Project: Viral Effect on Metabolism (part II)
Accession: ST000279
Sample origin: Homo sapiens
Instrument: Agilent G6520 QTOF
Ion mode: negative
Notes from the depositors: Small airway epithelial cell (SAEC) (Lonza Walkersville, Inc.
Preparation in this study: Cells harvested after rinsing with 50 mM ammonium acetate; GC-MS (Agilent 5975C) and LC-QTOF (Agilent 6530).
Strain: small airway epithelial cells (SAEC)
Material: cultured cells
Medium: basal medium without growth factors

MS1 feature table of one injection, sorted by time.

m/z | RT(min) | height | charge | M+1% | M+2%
483.292 | 4.04 | 1.9e3 | - | - | -
298.154 | 4.04 | 1.8e3 | - | - | -
317.250 | 4.04 | 1.7e3 | - | - | -
291.102 | 4.06 | 3.0e3 | - | - | -
337.235 | 4.06 | 2.9e3 | - | - | -
781.481 | 4.06 | 2.7e3 | 1 | 45 | -
329.229 | 4.06 | 2.5e3 | - | - | -
248.054 | 4.07 | 2.0e3 | - | - | -
196.996 | 4.07 | 1.9e3 | - | - | -
851.407 | 4.07 | 1.9e3 | - | - | -
295.126 | 4.09 | 4.0e3 | - | - | -
330.143 | 4.09 | 3.9e3 | 1 | 28 | -
285.264 | 4.09 | 3.4e3 | - | - | -
251.202 | 4.09 | 2.6e3 | - | - | -
315.109 | 4.09 | 2.3e3 | - | - | -
420.139 | 4.09 | 2.1e3 | - | - | -
511.301 | 4.09 | 2.0e3 | - | - | -
447.138 | 4.09 | 1.7e3 | - | - | -
636.299 | 4.11 | 4.5e3 | - | - | -
220.066 | 4.11 | 3.6e3 | - | - | -
132.999 | 4.11 | 3.0e3 | - | - | -
406.114 | 4.11 | 2.7e3 | - | - | -
700.359 | 4.11 | 2.0e3 | 1 | 51 | -
346.131 | 4.12 | 5.4e3 | - | - | -
394.193 | 4.12 | 2.5e3 | - | - | -
613.221 | 4.12 | 2.4e3 | - | - | -
516.148 | 4.12 | 2.3e3 | - | - | -
174.049 | 4.12 | 2.2e3 | - | - | -
416.263 | 4.12 | 1.7e3 | - | - | -
197.001 | 4.14 | 2.1e3 | - | - | -
397.144 | 4.14 | 2.1e3 | - | - | -
307.162 | 4.16 | 2.4e3 | - | - | -
272.104 | 4.16 | 2.2e3 | - | - | -
327.211 | 4.16 | 1.7e3 | - | - | -
496.144 | 4.17 | 5.4e3 | 1 | 23 | -
561.165 | 4.17 | 3.2e3 | 1 | 40 | -
507.276 | 4.17 | 3.0e3 | - | - | -
70.068 | 4.17 | 2.6e3 | - | - | -
263.103 | 4.17 | 1.8e3 | - | - | -
502.152 | 4.19 | 5.2e3 | - | - | -
823.292 | 4.19 | 3.1e3 | - | - | -
195.046 | 4.19 | 2.2e3 | - | - | -
355.150 | 4.19 | 1.8e3 | - | - | -
591.170 | 4.19 | 1.8e3 | - | - | -
313.237 | 4.21 | 3.2e3 | 1 | 35 | -
481.250 | 4.21 | 3.2e3 | - | - | -
262.074 | 4.21 | 3.1e3 | - | - | -
619.232 | 4.21 | 3.0e3 | - | - | -
844.268 | 4.21 | 2.5e3 | - | - | -
270.226 | 4.21 | 2.2e3 | - | - | -
318.124 | 4.22 | 3.0e3 | - | - | -
347.159 | 4.22 | 2.6e3 | - | - | -
691.211 | 4.22 | 2.3e3 | - | - | -
270.218 | 4.22 | 2.1e3 | - | - | -
577.158 | 4.24 | 3.9e3 | - | - | -
503.162 | 4.24 | 2.3e3 | - | - | -
403.148 | 4.24 | 2.1e3 | - | - | -
518.132 | 4.24 | 2.1e3 | - | - | -
236.048 | 4.26 | 3.1e3 | - | - | -
309.172 | 4.26 | 2.1e3 | - | - | -
838.260 | 4.26 | 1.9e3 | - | - | -
523.062 | 4.26 | 1.8e3 | - | - | -
663.332 | 4.27 | 2.6e3 | 1 | 50 | -
381.082 | 4.27 | 2.2e3 | - | - | -
285.260 | 4.29 | 2.3e3 | - | - | -
721.181 | 4.31 | 4.5e3 | 1 | 34 | -
225.187 | 4.31 | 4.4e3 | - | - | -
373.176 | 4.31 | 2.3e3 | - | - | -
211.132 | 4.31 | 1.8e3 | - | - | -
315.253 | 4.32 | 5.1e3 | 1 | 29 | -
251.076 | 4.32 | 2.2e3 | - | - | -
540.167 | 4.32 | 2.0e3 | - | - | -
609.267 | 4.34 | 5.1e3 | - | - | -
406.111 | 4.34 | 2.1e3 | - | - | -
637.302 | 4.34 | 2.1e3 | - | - | -
316.115 | 4.34 | 1.9e3 | - | - | -
549.130 | 4.34 | 1.9e3 | - | - | -
741.183 | 4.36 | 3.8e3 | 1 | 40 | 83
201.039 | 4.36 | 3.4e3 | - | - | -
157.082 | 4.36 | 2.9e3 | - | - | -
213.185 | 4.36 | 2.9e3 | - | - | -
223.031 | 4.36 | 2.2e3 | - | - | -
499.148 | 4.36 | 1.9e3 | - | - | -
365.109 | 4.37 | 4.1e3 | - | - | -
727.189 | 4.39 | 4.7e3 | - | - | -
461.043 | 4.39 | 2.7e3 | - | - | -
478.154 | 4.39 | 2.5e3 | - | - | -
361.189 | 4.39 | 1.9e3 | - | - | -
115.068 | 4.41 | 2.9e3 | - | - | -
152.038 | 4.41 | 2.3e3 | - | - | -
433.289 | 4.41 | 2.1e3 | - | - | -
387.117 | 4.41 | 1.8e3 | - | - | -
295.183 | 4.42 | 5.2e3 | - | - | -
423.108 | 4.42 | 5.1e3 | - | - | -
223.026 | 4.42 | 2.1e3 | - | - | -
195.049 | 4.42 | 1.8e3 | - | - | -
369.114 | 4.42 | 1.8e3 | - | - | -
383.064 | 4.42 | 1.8e3 | - | - | -
421.054 | 4.44 | 1.7e3 | - | - | -
539.142 | 4.46 | 3.6e3 | - | - | -
313.230 | 4.46 | 2.7e3 | - | - | -
286.049 | 4.47 | 2.2e3 | - | - | -
233.155 | 4.47 | 2.1e3 | - | - | -
165.024 | 4.47 | 2.1e3 | - | - | -
268.149 | 4.49 | 2.7e3 | - | - | -
483.134 | 4.49 | 1.7e3 | - | - | -
506.190 | 4.51 | 2.6e3 | - | - | -
194.986 | 4.51 | 2.1e3 | - | - | -
244.139 | 4.51 | 2.1e3 | - | - | -
185.118 | 4.51 | 2.0e3 | - | - | -
132.013 | 4.52 | 3.0e3 | - | - | -
287.222 | 4.52 | 2.1e3 | - | - | -
150.043 | 4.54 | 2.4e3 | - | - | -
490.162 | 4.54 | 2.0e3 | - | - | -
147.048 | 4.56 | 1.9e3 | - | - | -
185.154 | 4.57 | 2.7e3 | - | - | -
567.179 | 4.57 | 1.9e3 | - | - | -
545.199 | 4.59 | 3.4e3 | - | - | -
183.013 | 4.59 | 2.2e3 | - | - | -
248.061 | 4.59 | 1.9e3 | - | - | -
244.989 | 4.59 | 1.9e3 | - | - | -
271.029 | 4.61 | 2.4e3 | - | - | -
334.146 | 4.62 | 2.3e3 | - | - | -
318.149 | 4.62 | 2.0e3 | - | - | -
263.105 | 4.62 | 1.9e3 | - | - | -
372.108 | 4.62 | 1.9e3 | - | - | -
376.145 | 4.62 | 1.9e3 | - | - | -
307.164 | 4.64 | 2.2e3 | - | - | -
147.046 | 4.66 | 2.5e3 | - | - | -
285.261 | 4.66 | 2.1e3 | - | - | -
223.028 | 4.67 | 2.4e3 | - | - | -
279.131 | 4.67 | 2.1e3 | - | - | -
360.118 | 4.69 | 2.3e3 | - | - | -
372.110 | 4.69 | 2.0e3 | - | - | -
127.052 | 4.71 | 3.0e3 | - | - | -
447.271 | 4.71 | 2.0e3 | - | - | -
313.236 | 4.71 | 1.8e3 | - | - | -
205.060 | 4.72 | 3.7e3 | - | - | -
195.046 | 4.72 | 1.8e3 | - | - | -
241.041 | 4.76 | 2.5e3 | - | - | -
174.958 | 4.76 | 2.0e3 | - | - | -
212.072 | 4.76 | 1.8e3 | - | - | -
61.990 | 4.77 | 4.8e3 | - | - | -
157.085 | 4.77 | 2.6e3 | - | - | -
307.160 | 4.77 | 2.2e3 | - | - | -
287.225 | 4.77 | 1.8e3 | - | - | -
351.097 | 4.79 | 2.9e3 | - | - | -
282.085 | 4.79 | 2.9e3 | - | - | -
377.186 | 4.79 | 2.1e3 | - | - | -
285.256 | 4.79 | 2.0e3 | - | - | -
330.982 | 4.81 | 5.3e3 | - | - | -
415.154 | 4.81 | 5.1e3 | 1 | 32 | -
429.167 | 4.81 | 4.9e3 | - | - | -
329.233 | 4.81 | 1.8e3 | - | - | -
263.047 | 4.82 | 3.2e3 | - | - | -
269.242 | 4.84 | 3.2e3 | - | - | -
291.099 | 4.84 | 2.8e3 | - | - | -
265.049 | 4.84 | 2.2e3 | - | - | -
323.211 | 4.84 | 1.8e3 | - | - | -
241.044 | 4.86 | 3.3e3 | - | - | -
433.294 | 4.86 | 3.1e3 | - | - | -
345.090 | 4.86 | 1.8e3 | - | - | -
205.055 | 4.87 | 3.0e3 | - | - | -
423.102 | 4.87 | 1.8e3 | - | - | -
397.139 | 4.89 | 2.3e3 | 1 | 35 | -
130.079 | 4.89 | 1.7e3 | - | - | -
480.971 | 4.91 | 2.1e3 | - | - | -
205.059 | 4.92 | 3.4e3 | - | - | -
241.043 | 4.92 | 3.1e3 | - | - | -
282.085 | 4.92 | 2.7e3 | - | - | -
261.126 | 4.92 | 1.8e3 | - | - | -
291.106 | 4.94 | 2.6e3 | - | - | -
195.050 | 4.96 | 1.9e3 | - | - | -
322.210 | 4.97 | 2.3e3 | - | - | -
226.074 | 4.97 | 2.3e3 | - | - | -
271.026 | 4.99 | 2.5e3 | - | - | -
115.070 | 4.99 | 1.9e3 | - | - | -
301.075 | 4.99 | 1.8e3 | - | - | -
494.969 | 5.02 | 3.2e3 | - | - | -
307.164 | 5.04 | 2.1e3 | - | - | -
274.057 | 5.06 | 3.2e3 | - | - | -
345.088 | 5.06 | 2.0e3 | - | - | -
254.128 | 5.07 | 1.8e3 | - | - | -
312.172 | 5.09 | 1.9e3 | - | - | -
195.046 | 5.09 | 1.9e3 | - | - | -
275.105 | 5.11 | 3.9e3 | - | - | -
265.046 | 5.11 | 2.0e3 | - | - | -
325.029 | 5.11 | 1.8e3 | - | - | -
174.060 | 5.12 | 3.1e3 | - | - | -
261.129 | 5.12 | 1.9e3 | - | - | -
263.045 | 5.14 | 3.1e3 | - | - | -
448.261 | 5.14 | 2.5e3 | - | - | -
339.028 | 5.14 | 1.8e3 | - | - | -
305.141 | 5.16 | 1.8e3 | - | - | -
269.239 | 5.17 | 2.9e3 | - | - | -
271.022 | 5.17 | 2.4e3 | - | - | -
263.101 | 5.17 | 2.0e3 | - | - | -
235.183 | 5.17 | 1.8e3 | - | - | -
222.036 | 5.19 | 2.2e3 | - | - | -
504.232 | 5.21 | 1.9e3 | - | - | -
